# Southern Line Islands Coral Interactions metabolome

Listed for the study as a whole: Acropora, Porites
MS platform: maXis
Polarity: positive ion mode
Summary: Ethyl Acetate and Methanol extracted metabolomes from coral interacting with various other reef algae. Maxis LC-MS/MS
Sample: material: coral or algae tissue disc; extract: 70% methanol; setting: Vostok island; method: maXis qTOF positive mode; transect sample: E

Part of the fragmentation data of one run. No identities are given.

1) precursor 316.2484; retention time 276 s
107.085 : 140, 112.056 : 137,
130.964 : 134, 136.113 : 274,
137.130 : 179, 144.124 : 144,
150.130 : 134, 159.974 : 156,
164.153 : 147, 165.159 : 172,
181.121 : 332, 191.096 : 150,
194.134 : 217, 208.235 : 223,
229.197 : 236, 236.198 : 172,
246.101 : 140, 260.272 : 243,
261.278 : 185, 271.991 : 163,
307.242 : 166, 316.246 : 999

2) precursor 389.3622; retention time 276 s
80.026 : 462, 92.081 : 483,
130.082 : 494, 148.113 : 430,
149.063 : 537, 194.215 : 473,
216.191 : 419, 235.190 : 494,
260.276 : 774, 260.996 : 505,
263.187 : 473, 265.226 : 430,
291.222 : 601, 296.274 : 548,
300.289 : 601, 312.701 : 440,
337.964 : 505, 343.365 : 473,
348.035 : 430, 354.234 : 462,
387.348 : 817, 389.366 : 999

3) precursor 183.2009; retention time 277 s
91.053 : 45, 92.102 : 291,
98.991 : 409, 101.976 : 409,
104.988 : 581, 120.989 : 654,
125.008 : 999, 134.013 : 563,
138.018 : 490, 139.002 : 345,
140.987 : 418, 148.123 : 345,
153.991 : 109

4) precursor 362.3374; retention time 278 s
132.112 : 288, 135.152 : 253,
141.093 : 278, 188.089 : 209,
203.006 : 219, 234.253 : 393,
235.255 : 224, 236.198 : 224,
236.263 : 253, 260.190 : 224,
272.188 : 249, 273.138 : 219,
279.015 : 229, 286.301 : 343,
302.299 : 353, 317.357 : 318,
318.195 : 293, 330.306 : 393,
331.302 : 219, 346.297 : 219,
348.347 : 219, 362.337 : 999

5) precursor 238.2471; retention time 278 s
101.976 : 316, 109.082 : 264,
110.086 : 294, 120.989 : 375,
134.976 : 323, 136.907 : 264,
136.960 : 272, 139.002 : 602,
140.963 : 264, 141.084 : 455,
150.113 : 279, 153.101 : 287,
153.123 : 330, 156.100 : 345,
162.971 : 330, 164.152 : 294,
178.970 : 257, 185.155 : 338,
194.209 : 999, 195.211 : 529,
215.159 : 301, 236.269 : 264

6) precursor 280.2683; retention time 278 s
102.086 : 378, 112.081 : 388,
113.089 : 417, 123.103 : 999,
124.111 : 446, 126.090 : 524,
131.126 : 437, 137.063 : 543,
148.120 : 407, 150.132 : 475,
161.177 : 437, 164.157 : 475,
169.067 : 446, 175.932 : 446,
206.211 : 398, 206.956 : 398,
208.232 : 737, 215.127 : 398,
217.079 : 437, 262.013 : 572,
278.294 : 572, 280.272 : 562

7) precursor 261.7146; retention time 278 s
97.103 : 526, 100.077 : 462,
136.111 : 419, 154.974 : 408,
155.023 : 408, 155.872 : 387,
158.064 : 430, 177.188 : 505,
185.107 : 526, 186.969 : 516,
191.077 : 548, 196.098 : 387,
196.973 : 999, 197.100 : 398,
206.202 : 483, 207.070 : 591,
220.231 : 419, 221.201 : 473,
226.995 : 408, 234.251 : 451,
238.231 : 473, 239.954 : 419

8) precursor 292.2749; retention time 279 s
110.101 : 282, 122.092 : 282,
123.101 : 511, 134.092 : 540,
136.114 : 276, 137.121 : 681,
142.922 : 288, 150.134 : 270,
151.127 : 300, 165.100 : 288,
169.124 : 294, 181.125 : 999,
190.769 : 270, 194.136 : 594,
194.210 : 464, 206.217 : 329,
208.238 : 646, 222.173 : 311,
249.973 : 311, 250.212 : 341,
290.258 : 500, 292.274 : 981

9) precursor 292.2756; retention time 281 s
105.101 : 254, 113.091 : 218,
122.092 : 264, 123.104 : 249,
127.057 : 223, 133.146 : 233,
137.126 : 573, 137.175 : 223,
139.100 : 228, 169.119 : 223,
178.090 : 325, 181.126 : 806,
188.073 : 254, 192.022 : 238,
194.138 : 649, 208.108 : 228,
208.232 : 223, 212.217 : 380,
231.238 : 259, 237.203 : 249,
243.032 : 254, 292.274 : 999

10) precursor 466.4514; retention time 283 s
119.115 : 194, 133.137 : 316,
149.169 : 260, 158.128 : 253,
162.187 : 236, 197.186 : 337,
199.204 : 283, 203.203 : 227,
211.206 : 257, 213.226 : 400,
227.209 : 426, 227.243 : 492,
229.222 : 313, 229.266 : 224,
283.290 : 268, 295.328 : 289,
319.333 : 504, 337.351 : 555,
338.355 : 418, 412.401 : 999,
413.408 : 292, 427.975 : 242

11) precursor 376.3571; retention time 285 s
109.084 : 142, 123.104 : 145,
123.122 : 152, 136.121 : 272,
141.089 : 139, 148.120 : 136,
157.152 : 152, 161.142 : 164,
165.125 : 161, 175.900 : 158,
178.119 : 187, 223.091 : 152,
246.247 : 145, 275.271 : 177,
300.280 : 496, 300.316 : 832,
301.284 : 291, 318.297 : 999,
319.295 : 234, 358.970 : 209,
374.371 : 155, 376.357 : 373

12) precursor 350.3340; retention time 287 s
114.135 : 142, 132.085 : 157,
163.152 : 165, 181.139 : 163,
182.199 : 142, 194.137 : 129,
198.017 : 134, 209.212 : 137,
209.233 : 217, 215.168 : 145,
222.252 : 139, 250.294 : 142,
270.719 : 139, 274.259 : 779,
274.295 : 444, 275.263 : 188,
292.220 : 147, 292.275 : 999,
295.293 : 132, 302.265 : 132,
318.295 : 204, 350.330 : 209

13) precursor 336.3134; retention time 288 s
46.975 : 123, 128.087 : 136,
140.107 : 139, 150.140 : 123,
152.157 : 136, 166.134 : 157,
193.210 : 162, 194.140 : 157,
234.253 : 624, 235.256 : 146,
260.273 : 552, 261.278 : 144,
274.255 : 149, 276.275 : 313,
277.268 : 208, 279.298 : 128,
290.292 : 126, 295.008 : 128,
304.280 : 218, 318.295 : 177,
334.295 : 128, 336.315 : 999

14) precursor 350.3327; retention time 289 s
123.105 : 233, 143.112 : 161,
145.090 : 261, 162.134 : 168,
164.120 : 168, 208.169 : 186,
208.229 : 233, 208.258 : 236,
229.206 : 186, 234.250 : 388,
246.264 : 164, 273.240 : 220,
274.258 : 723, 274.295 : 403,
275.267 : 258, 275.299 : 220,
292.276 : 999, 293.279 : 199,
294.291 : 189, 334.318 : 164,
348.315 : 220, 350.334 : 403

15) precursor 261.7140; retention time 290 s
107.118 : 614, 108.124 : 614,
110.024 : 666, 139.154 : 894,
141.093 : 701, 145.091 : 754,
149.130 : 754, 174.057 : 981,
177.968 : 701, 180.995 : 894,
190.997 : 683, 192.016 : 771,
203.153 : 929, 206.987 : 701,
207.110 : 999, 208.229 : 631,
218.006 : 666, 220.154 : 666,
235.019 : 754, 238.935 : 719,
239.166 : 631, 242.161 : 736

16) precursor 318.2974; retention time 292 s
112.096 : 199, 118.103 : 170,
123.124 : 170, 125.113 : 206,
135.942 : 163, 136.113 : 170,
137.127 : 192, 138.130 : 185,
144.102 : 166, 150.135 : 228,
160.168 : 170, 181.123 : 159,
182.126 : 163, 194.136 : 452,
195.138 : 177, 206.213 : 391,
208.155 : 286, 244.197 : 170,
245.256 : 185, 274.265 : 170,
286.302 : 195, 318.298 : 999

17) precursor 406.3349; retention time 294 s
99.090 : 504, 127.068 : 478,
135.062 : 408, 145.098 : 504,
153.197 : 443, 192.143 : 417,
192.858 : 434, 220.231 : 469,
222.158 : 426, 223.995 : 460,
234.267 : 478, 235.297 : 469,
260.276 : 669, 263.158 : 426,
265.187 : 426, 275.185 : 513,
294.881 : 487, 301.225 : 686,
303.242 : 999, 313.268 : 460,
363.301 : 417, 400.209 : 460

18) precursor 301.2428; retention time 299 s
123.088 : 350, 125.106 : 376,
136.084 : 410, 156.120 : 410,
196.165 : 350, 197.164 : 410,
210.187 : 376, 211.184 : 410,
213.233 : 410, 223.998 : 393,
234.985 : 418, 235.193 : 999,
236.208 : 359, 237.181 : 418,
246.255 : 410, 248.314 : 529,
253.215 : 384, 253.241 : 470,
253.713 : 384, 255.245 : 359,
257.174 : 435, 291.232 : 376

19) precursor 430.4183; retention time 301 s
105.097 : 435, 113.047 : 343,
136.104 : 336, 137.119 : 381,
157.142 : 336, 171.167 : 381,
173.173 : 359, 189.043 : 351,
212.194 : 336, 213.225 : 648,
226.222 : 366, 227.140 : 359,
242.192 : 351, 244.244 : 618,
265.268 : 336, 267.047 : 366,
285.224 : 343, 321.762 : 412,
329.265 : 999, 356.298 : 427,
400.958 : 381, 415.354 : 503

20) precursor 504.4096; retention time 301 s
83.087 : 374, 115.107 : 341,
129.141 : 341, 133.070 : 447,
152.100 : 333, 193.138 : 333,
195.151 : 357, 234.254 : 357,
252.127 : 349, 278.773 : 447,
306.161 : 357, 309.254 : 374,
327.735 : 349, 336.093 : 503,
338.220 : 374, 345.855 : 341,
346.296 : 406, 366.804 : 439,
415.322 : 374, 422.320 : 382,
440.685 : 349, 504.405 : 999

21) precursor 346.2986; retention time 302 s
123.102 : 208, 137.100 : 121,
152.071 : 128, 181.125 : 110,
188.133 : 114, 197.958 : 103,
215.191 : 126, 229.055 : 126,
232.235 : 184, 234.252 : 308,
248.145 : 119, 248.273 : 999,
249.274 : 250, 272.278 : 180,
274.260 : 103, 274.296 : 184,
286.307 : 119, 289.282 : 135,
292.010 : 135, 292.278 : 226,
298.705 : 103, 318.295 : 240

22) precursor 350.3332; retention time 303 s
123.102 : 108, 150.133 : 117,
150.155 : 74, 194.141 : 83,
234.253 : 167, 246.255 : 104,
272.280 : 88, 274.209 : 75,
274.259 : 765, 274.295 : 549,
275.262 : 182, 275.291 : 84,
275.299 : 83, 290.256 : 76,
291.259 : 83, 292.273 : 999,
293.276 : 236, 294.288 : 114,
318.295 : 93, 348.314 : 238,
348.357 : 84, 350.334 : 268

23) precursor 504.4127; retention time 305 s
105.101 : 243, 161.109 : 254,
180.021 : 282, 197.136 : 243,
265.261 : 226, 287.229 : 271,
292.946 : 243, 318.248 : 322,
331.214 : 254, 331.290 : 243,
356.749 : 265, 372.206 : 254,
384.842 : 254, 392.912 : 277,
396.360 : 254, 405.976 : 237,
426.301 : 226, 458.384 : 429,
463.739 : 271, 484.052 : 293,
489.325 : 243, 504.408 : 999

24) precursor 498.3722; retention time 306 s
144.106 : 701, 145.101 : 999,
185.150 : 244, 211.174 : 393,
215.133 : 244, 224.216 : 268,
253.229 : 253, 264.267 : 224,
300.244 : 249, 311.235 : 278,
318.245 : 239, 336.747 : 239,
337.264 : 333, 338.231 : 268,
341.174 : 234, 352.973 : 259,
366.716 : 278, 371.170 : 239,
385.944 : 259, 392.411 : 234,
412.398 : 229, 440.414 : 239

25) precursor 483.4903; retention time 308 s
138.104 : 222, 140.104 : 243,
142.858 : 280, 155.125 : 227,
159.165 : 233, 186.202 : 307,
199.206 : 222, 210.187 : 259,
230.222 : 222, 241.257 : 233,
243.249 : 233, 243.284 : 270,
263.254 : 296, 272.248 : 243,
278.278 : 259, 319.328 : 322,
337.105 : 291, 393.315 : 227,
412.403 : 999, 413.409 : 798,
445.373 : 248, 481.400 : 280

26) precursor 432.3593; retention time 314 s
50.973 : 252, 116.093 : 247,
123.093 : 252, 129.114 : 303,
148.038 : 272, 185.093 : 278,
190.104 : 272, 193.163 : 257,
199.207 : 363, 205.221 : 272,
206.220 : 252, 234.147 : 404,
245.144 : 449, 252.051 : 282,
261.285 : 651, 271.271 : 257,
297.911 : 252, 327.263 : 303,
329.270 : 999, 330.270 : 616,
345.257 : 282, 357.358 : 262

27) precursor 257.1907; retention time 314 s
47.912 : 405, 101.978 : 415,
107.087 : 424, 109.132 : 424,
111.081 : 509, 115.087 : 424,
119.117 : 368, 123.103 : 631,
123.945 : 500, 136.120 : 462,
144.093 : 500, 150.130 : 452,
157.133 : 537, 162.141 : 509,
167.013 : 368, 171.157 : 377,
187.048 : 424, 209.195 : 396,
212.125 : 452, 213.984 : 386,
227.194 : 462, 235.016 : 999

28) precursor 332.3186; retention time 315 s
115.087 : 168, 131.123 : 155,
136.115 : 168, 144.119 : 217,
147.114 : 184, 150.134 : 168,
164.147 : 171, 175.149 : 161,
189.073 : 171, 194.218 : 164,
207.219 : 168, 208.158 : 325,
213.167 : 161, 234.252 : 999,
235.260 : 240, 236.211 : 266,
254.972 : 168, 260.271 : 339,
271.932 : 191, 299.986 : 164,
302.296 : 207, 332.316 : 878

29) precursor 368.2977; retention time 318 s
125.987 : 178, 136.960 : 182,
149.120 : 178, 150.135 : 488,
164.154 : 190, 179.186 : 198,
182.134 : 194, 183.095 : 206,
190.175 : 202, 217.184 : 182,
228.992 : 178, 237.175 : 234,
244.135 : 266, 252.946 : 210,
255.183 : 190, 260.273 : 230,
274.290 : 178, 312.124 : 206,
317.996 : 266, 349.161 : 194,
350.971 : 202, 368.297 : 999

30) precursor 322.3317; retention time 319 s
61.064 : 32, 61.958 : 32,
111.137 : 44, 116.136 : 27,
123.102 : 51, 131.130 : 32,
136.121 : 30, 145.136 : 30,
162.065 : 30, 168.124 : 33,
177.005 : 29, 180.032 : 29,
206.218 : 67, 208.230 : 999,
209.234 : 161, 210.229 : 32,
248.271 : 44, 249.272 : 32,
249.929 : 31, 266.254 : 49,
310.284 : 30, 322.332 : 234
